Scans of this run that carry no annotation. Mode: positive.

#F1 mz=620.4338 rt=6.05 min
dominant (> 25 %):
133.0838 287.9464 289.9440 290.9265 331.9557 351.9531 393.9736 477.9885 540.0059 620.4361
intermediate (5–25 %):
227.9274 229.9579 247.9067 248.9856 269.9364 277.2186 291.9415 308.9378 311.9466 373.9648 413.9733 519.9913

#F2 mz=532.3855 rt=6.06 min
dominant (> 25 %):
515.3584 532.3824
intermediate (5–25 %):
113.1340 187.1513 196.9743 210.1120 227.1246 231.1824 233.1869 234.1921 277.2114 279.2251 285.1919 315.1811 319.0384 359.2165 375.2438 403.2284 421.2632 473.0576 512.2233 516.3603

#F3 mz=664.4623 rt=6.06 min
dominant (> 25 %):
233.1831 234.1937 263.1571 277.2131 309.2895 647.4346 664.4601
intermediate (5–25 %):
117.0876 133.0846 161.0934 169.0812 193.0168 195.1393 213.1216 220.1043 281.1891 319.2274 433.2953 435.2425 469.3161 571.3416 603.4062

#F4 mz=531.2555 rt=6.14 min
dominant (> 25 %):
531.2598
intermediate (5–25 %):
133.0844 135.1039 205.0925 221.1472 228.0596 278.0242 285.1302 317.1977 337.2318 349.1777 357.2194 401.3790 409.1166 420.1929 437.1745 451.3514 452.3514 452.4032 490.2437 529.3569
minor (≤ 5 %):
421.2746

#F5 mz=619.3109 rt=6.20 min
dominant (> 25 %):
619.3096
intermediate (5–25 %):
331.9542 393.9675 475.9991 499.3607 540.0054
minor (≤ 5 %):
243.9417 245.9343 246.0036 247.9308 265.1018 269.9327 274.9384 289.9434 290.9258 291.9391 311.9497 351.9636 411.9738 413.9790 455.9852 477.9831

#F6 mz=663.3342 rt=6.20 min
dominant (> 25 %):
663.3399
intermediate (5–25 %):
543.3895 544.3879
minor (≤ 5 %):
149.0935 151.1106 175.1261 184.0690 189.1073 209.1249 215.1821 221.0716 246.1401 283.1993 309.1359 343.2274 367.2519 381.2701 445.2824 449.3392 547.2446 558.3311 559.3737

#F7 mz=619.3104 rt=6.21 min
dominant (> 25 %):
619.3112
intermediate (5–25 %):
247.9308 351.9622 477.9907 499.3572 540.0051
minor (≤ 5 %):
227.9961 250.9096 267.9427 268.9373 269.9313 274.9316 290.9236 291.9385 311.9487 329.9608 372.2167 393.9733 411.9749 413.9768 457.9835 475.9883

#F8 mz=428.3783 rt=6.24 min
dominant (> 25 %):
309.2776
intermediate (5–25 %):
310.2822
minor (≤ 5 %):
228.2047

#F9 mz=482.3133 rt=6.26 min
dominant (> 25 %):
283.2644 482.3191
intermediate (5–25 %):
111.1095 133.0841 173.0789 180.9033 195.0966 212.0303 243.2310 253.1093 253.1501 255.0155 277.0970 284.2682 327.2008 349.2675 379.2139 386.9637 401.0855 445.3984

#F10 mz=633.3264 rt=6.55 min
dominant (> 25 %):
633.3214
intermediate (5–25 %):
169.0885 169.1112 195.0581 253.1721 263.0790 265.8658 275.1568 313.1918 326.2148 379.1872 409.3036 445.1354 509.3149 513.3914 613.4604 630.4076
minor (≤ 5 %):
293.2025 329.1917 377.2586 397.1897 413.3431

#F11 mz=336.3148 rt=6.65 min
dominant (> 25 %):
151.0924 319.2835
intermediate (5–25 %):
90.0624 98.1029 153.0998 219.0690 220.1253 247.0810 257.2440 275.2708 296.1473 301.2934 320.2889
minor (≤ 5 %):
296.3190

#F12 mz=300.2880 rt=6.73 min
dominant (> 25 %):
109.1036 111.1179 127.0819 128.0780 246.2293 283.2744

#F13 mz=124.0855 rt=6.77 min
dominant (> 25 %):
124.0866
intermediate (5–25 %):
95.0818

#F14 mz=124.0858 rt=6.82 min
dominant (> 25 %):
124.0356 124.0847
minor (≤ 5 %):
124.2073 124.4652

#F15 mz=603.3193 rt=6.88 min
dominant (> 25 %):
603.3151
intermediate (5–25 %):
265.1910
minor (≤ 5 %):
118.0830 143.1071 177.1166 235.2395 239.0844 283.1130 284.2661 292.1232 309.1300 369.2841 373.3148 484.3726 515.2560 523.4369 524.3787 545.9297 567.2543 587.4222 600.3511 601.3675

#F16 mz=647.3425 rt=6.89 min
dominant (> 25 %):
647.3438
intermediate (5–25 %):
221.1402 527.3925
minor (≤ 5 %):
99.0433 121.0676 157.0708 177.1062 195.1034 213.1597 246.1336 265.1729 276.2014 303.2262 311.1533 343.2237 397.2214 439.3564 440.3532 469.3247 528.4012 643.4469 645.4117

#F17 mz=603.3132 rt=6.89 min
dominant (> 25 %):
603.3172
intermediate (5–25 %):
133.0888 483.3646
minor (≤ 5 %):
170.0994 177.1107 191.0983 217.1674 247.2433 256.2426 265.0815 277.2216 285.2725 294.1830 317.1756 327.2048 434.2999 439.3424 483.2432 484.3998 524.4169 529.3418 564.4333

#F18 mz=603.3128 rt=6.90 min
dominant (> 25 %):
603.3141
intermediate (5–25 %):
117.0926 197.2255 247.1393 285.1383 288.1922 355.2268 407.1025 443.3615 483.3737 523.4174 524.4321 601.3632
minor (≤ 5 %):
118.0887 161.1123 173.0971 177.1135 344.1284 379.2866 435.3686 484.3861 499.3789

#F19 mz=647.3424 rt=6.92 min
dominant (> 25 %):
647.3404
intermediate (5–25 %):
527.3884
minor (≤ 5 %):
119.0825 131.0650 162.1354 164.0839 177.0502 195.0592 221.0780 253.1625 287.1461 309.1393 317.1734 355.2014 367.1919 421.2955 438.3480 528.4003 567.3762 567.4410 567.4891 613.3736

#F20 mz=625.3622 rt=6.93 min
dominant (> 25 %):
545.3981 622.0273 623.0346
intermediate (5–25 %):
206.9626 227.9324 247.9308 269.9986 274.9324 289.9413 290.9252 291.9363 331.9514 373.9726 393.9674 540.0151 546.4096 547.4172
minor (≤ 5 %):
413.9821 541.0046 548.4072 581.2810 590.4539

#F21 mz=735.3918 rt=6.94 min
dominant (> 25 %):
735.3903
intermediate (5–25 %):
615.4446
minor (≤ 5 %):
189.1063 237.1244 256.1329 262.8850 281.1340 285.1850 287.1512 310.1961 323.2178 387.2321 439.1503 455.3343 466.2286 616.4655 633.4554 634.4754 635.4592 655.4949 689.4246 716.3916

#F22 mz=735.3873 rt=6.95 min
dominant (> 25 %):
735.3912
intermediate (5–25 %):
615.4445 616.4540
minor (≤ 5 %):
193.0808 194.1206 198.0424 210.0816 236.0976 239.0892 265.1001 283.1682 349.2796 377.1797 417.2295 439.3339 515.2999 633.4382 634.4504 635.4630 636.4583 655.4817 733.4493

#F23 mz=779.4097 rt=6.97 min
dominant (> 25 %):
779.4185
intermediate (5–25 %):
147.1056 659.4598 678.4851 679.4840 693.9842
minor (≤ 5 %):
193.1178 221.1370 245.1305 330.2942 373.1965 375.1531 380.7356 475.2617 526.3064 570.2278 572.3802 575.4009 622.4061 699.5079 744.4868 775.5140

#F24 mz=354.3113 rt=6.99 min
dominant (> 25 %):
331.3028
intermediate (5–25 %):
99.0609 107.0774 111.1149 113.0802 113.0978 131.0896 132.0874 149.1492 185.1462 261.2144 286.8368 313.1521 313.3009 332.3027 335.2952 349.3042 352.1822 352.3281
minor (≤ 5 %):
175.0793 231.1387 272.1576

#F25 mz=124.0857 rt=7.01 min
dominant (> 25 %):
124.0867
minor (≤ 5 %):
115.9652

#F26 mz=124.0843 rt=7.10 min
dominant (> 25 %):
124.0874
intermediate (5–25 %):
124.0356

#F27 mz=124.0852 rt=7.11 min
dominant (> 25 %):
124.0863
intermediate (5–25 %):
124.0393
minor (≤ 5 %):
124.4126

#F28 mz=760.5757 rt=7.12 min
dominant (> 25 %):
760.5712
intermediate (5–25 %):
89.0561 90.0650 117.0904 118.0892 141.1601 179.1120 184.0710 187.0907 222.1495 227.1341 242.2554 247.1139 284.2609 285.2827 287.1669 311.2957 354.2344 401.2206 419.2817 427.2600 618.3696

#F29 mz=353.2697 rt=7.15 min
dominant (> 25 %):
331.3040 353.2682
intermediate (5–25 %):
101.0455 115.0604 117.0771 126.0326 193.1884 195.2186 295.2696 311.2679 313.2935 314.2998 332.3058 335.6721 349.2953
minor (≤ 5 %):
331.7024

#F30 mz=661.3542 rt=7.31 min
dominant (> 25 %):
661.3565
intermediate (5–25 %):
541.4032
minor (≤ 5 %):
134.0959 139.1060 158.0928 167.0999 177.1046 178.1148 195.0704 237.1499 238.1080 339.1339 344.3388 433.2934 450.4009 457.3650 581.4603 593.4182 613.3292 621.4323 641.4293 659.4448

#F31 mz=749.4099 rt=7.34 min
dominant (> 25 %):
749.4061
intermediate (5–25 %):
117.0901 747.4893
minor (≤ 5 %):
157.1239 173.1387 175.1341 265.0909 271.1487 302.1802 309.1266 327.1273 376.9535 431.2871 519.2993 585.4269 629.4548 630.4483 631.5059 649.4790 669.5153 670.5093 746.5113

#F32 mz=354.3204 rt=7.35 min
dominant (> 25 %):
331.2998 354.3168
intermediate (5–25 %):
99.0607 126.1434 163.1138 313.2938 332.2999 333.2985 352.2165
minor (≤ 5 %):
79.0229 103.0575 123.1186 131.0877 201.1673 213.0422 227.1621 237.1531 265.2599 301.2802 314.1126 319.2616 329.2361

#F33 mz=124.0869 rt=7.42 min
dominant (> 25 %):
124.0852
intermediate (5–25 %):
123.0928 124.0379
minor (≤ 5 %):
124.1657

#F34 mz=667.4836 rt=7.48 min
dominant (> 25 %):
89.0567 133.0847 177.1111 221.1382
intermediate (5–25 %):
225.2555 283.2585 289.1603 313.3150 331.1747 333.1962 375.1936 377.2137 378.2207 399.2631 410.2878 421.2433 507.2777 555.4162 643.6010 657.3726 661.4449 665.4542

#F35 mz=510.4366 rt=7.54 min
dominant (> 25 %):
283.1723 493.4183 510.4433
intermediate (5–25 %):
133.0893 155.0709 155.1744 163.1453 177.1111 189.1632 191.1655 194.9366 203.1781 215.1779 239.2354 241.1842 284.1804 321.2210 389.2909 403.3687 435.3517 491.3302 494.4095

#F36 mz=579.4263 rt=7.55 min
dominant (> 25 %):
89.0590 133.0856 177.1116 289.1573 377.2196 573.3951 579.4220
intermediate (5–25 %):
199.0991 221.1361 254.1399 265.1679 313.3070 327.2053 357.3446 419.2301 421.2429 457.2963 458.7884 569.3240 570.9077 573.8890 577.4174

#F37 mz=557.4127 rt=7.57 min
dominant (> 25 %):
133.0853 177.1102 377.2089 557.4199
intermediate (5–25 %):
89.0580 102.0663 117.0883 141.1631 144.0744 210.1136 221.1366 225.2585 269.2774 276.1561 313.3065 317.7061 333.1863 357.3352 437.2729 439.2493 548.8938 551.3761

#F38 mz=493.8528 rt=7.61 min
dominant (> 25 %):
89.0595 97.0996 133.0855 177.1123 313.3078 485.3348
intermediate (5–25 %):
125.1292 188.1001 210.1193 221.1408 225.2571 232.1294 265.1639 283.1758 371.2338 373.2103 373.7158 421.2384 482.2589 485.8329 486.3367 493.8482

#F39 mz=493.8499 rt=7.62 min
dominant (> 25 %):
89.0596 133.0848 177.1104 373.2122 485.3379
intermediate (5–25 %):
111.1122 117.0875 188.1017 221.1426 232.1263 243.1526 254.1406 261.1341 276.1519 313.3143 371.2356 373.7137 377.2217 481.2648 485.8434 486.3349 493.8492

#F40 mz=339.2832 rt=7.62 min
dominant (> 25 %):
339.2859
intermediate (5–25 %):
214.1190 227.2016 233.2250
minor (≤ 5 %):
255.1137

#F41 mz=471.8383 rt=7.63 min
dominant (> 25 %):
85.1029 133.0849 134.0908 142.1666 175.0966 177.1113 221.1347 232.1283 351.1947 377.2102 437.2320 463.3261 463.8216 471.8343
intermediate (5–25 %):
89.0566 127.1470 131.0719 141.1741 144.0704 166.0897 314.3143 351.7067

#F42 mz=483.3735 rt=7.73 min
dominant (> 25 %):
189.1110 483.3709
intermediate (5–25 %):
97.0996 125.0954 139.0832 151.1549 155.1048 165.0878 180.1112 189.0873 217.1448 227.1130 239.2357 265.1710 291.1226 313.2695 344.8705 375.1921 437.2398 466.3437 480.3461 481.3641

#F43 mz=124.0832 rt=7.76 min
dominant (> 25 %):
124.0867
intermediate (5–25 %):
124.0395
minor (≤ 5 %):
123.0832

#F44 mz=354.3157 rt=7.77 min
dominant (> 25 %):
331.3023 332.3054 354.3171
intermediate (5–25 %):
117.0718 129.0692 147.0866 181.1237 221.2263 230.1386 255.1238 293.1404 310.3053 313.3076 314.3016 315.2895 333.3018 337.6895 341.2151 349.3086 350.3349
minor (≤ 5 %):
131.0856 257.2173

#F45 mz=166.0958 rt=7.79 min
dominant (> 25 %):
124.0829 166.0970
intermediate (5–25 %):
107.0535 125.0741

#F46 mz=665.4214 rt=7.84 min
dominant (> 25 %):
665.4187
intermediate (5–25 %):
391.3070 409.1978 643.5790 662.4641 663.4213
minor (≤ 5 %):
117.0548 149.1128 187.1314 205.1534 217.1493 247.1136 253.1480 349.1736 385.2537 449.3207 479.3336 483.3911 491.3503 505.3663 644.6030 649.4589

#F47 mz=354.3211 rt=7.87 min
dominant (> 25 %):
331.3009 354.3168
intermediate (5–25 %):
95.0168 101.0415 113.0824 147.0839 211.0442 229.2010 313.2928 331.3606 332.3070 333.3063 349.3167 352.3480
minor (≤ 5 %):
77.0043 161.1300 181.0881 183.1052 246.2334 256.2151 264.2244 310.6955

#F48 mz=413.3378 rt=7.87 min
dominant (> 25 %):
85.0994 95.0842 113.0905 135.1127 155.0308 163.1452 173.1308 174.1470 177.1282 177.1674 201.1605 207.2110 217.2631 275.2693 353.2883 357.2870 385.3414 393.3544

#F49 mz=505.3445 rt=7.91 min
dominant (> 25 %):
505.3470
intermediate (5–25 %):
89.0633 191.0655 223.1386 375.2264 386.7979 421.2812 467.3730 486.3652 503.3359 503.3745
minor (≤ 5 %):
109.0657 147.0315 261.9890 283.1747 299.2586

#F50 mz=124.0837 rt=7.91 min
dominant (> 25 %):
124.0870
intermediate (5–25 %):
123.0939 124.0347

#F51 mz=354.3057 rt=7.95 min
dominant (> 25 %):
331.3057
intermediate (5–25 %):
99.0599 145.1015 231.2102 253.2321 268.2505 275.2576 311.2211 313.2950 314.2943 332.3097 333.2981 349.3130 350.3103
minor (≤ 5 %):
95.0129 100.0632 111.0050 113.0789 131.0890 185.1366 230.1317 243.2096

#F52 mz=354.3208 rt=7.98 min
dominant (> 25 %):
331.3023 332.3050 354.3179
intermediate (5–25 %):
79.0209 99.1139 114.0729 117.0732 129.0736 231.2121 245.2357 313.2975 314.2965 349.3077
minor (≤ 5 %):
95.0165 111.1152 112.1175 113.0806 147.0837 261.2258 291.2975 301.2706 351.3145

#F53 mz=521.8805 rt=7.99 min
dominant (> 25 %):
115.1115 173.1528 231.1938
intermediate (5–25 %):
81.0314 101.0954 103.0712 117.0896 131.1058 147.1017 174.1538 185.1338 214.1540 219.1532 233.1738 243.1773 271.2571 347.2896 349.2415 369.2549 504.3542 505.3385 519.3641

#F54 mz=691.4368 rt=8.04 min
dominant (> 25 %):
691.4354
intermediate (5–25 %):
209.0747 435.1970 505.3586 689.4286 689.4885
minor (≤ 5 %):
117.0878 125.0713 126.0859 169.0776 171.1024 175.1360 373.2263 375.1494 449.3205 450.3372 453.2980 503.3361 506.3605 530.3204 542.4183 688.5116

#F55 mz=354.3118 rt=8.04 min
dominant (> 25 %):
331.2993 354.3168
intermediate (5–25 %):
95.0292 103.0576 113.0777 117.0722 125.0937 145.1055 147.0818 230.1407 275.2409 313.2919 332.3049 349.3143 350.3185
minor (≤ 5 %):
99.0588 125.1259 243.2163 309.3137 314.2828 315.2838 331.9197

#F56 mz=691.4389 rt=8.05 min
dominant (> 25 %):
691.4375
intermediate (5–25 %):
209.0778 211.0889 227.1289 397.2267 435.1932 483.3634 505.3463 689.4717 689.5058
minor (≤ 5 %):
111.1206 175.1331 210.0851 257.2574 291.1720 399.2346 416.2328 484.3760 503.3279 503.3502 654.4700 689.0347

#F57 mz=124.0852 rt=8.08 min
dominant (> 25 %):
124.0875
intermediate (5–25 %):
123.0856
minor (≤ 5 %):
124.0129 124.0561

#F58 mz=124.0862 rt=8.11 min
dominant (> 25 %):
124.0864
intermediate (5–25 %):
123.0920 124.0360

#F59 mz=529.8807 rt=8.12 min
dominant (> 25 %):
117.0906 133.0850 173.1517 175.1330 177.1101 227.1236 233.1729 245.1417 341.3032 521.3694 525.2866
intermediate (5–25 %):
118.0920 174.1555 188.0971 197.2252 253.2920 291.2272 341.3367 422.2417 479.2673 481.2578 507.2877

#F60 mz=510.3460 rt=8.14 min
dominant (> 25 %):
89.0623 115.0774 133.0858 166.0887 177.1117 186.0834 232.1357 243.1519 298.1631 377.2114 469.3553 471.3174 499.8743 507.3640 508.3805 510.3443
intermediate (5–25 %):
91.0711 141.1632 172.1019 179.1146 251.1258 375.2054

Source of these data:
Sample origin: Homo sapiens
MS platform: maXis
Preparation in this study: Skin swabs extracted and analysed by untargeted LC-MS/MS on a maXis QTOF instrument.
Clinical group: psoriasis
Material: skin swab
Dataset: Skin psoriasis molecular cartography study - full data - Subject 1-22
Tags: Skin, Psoriasis
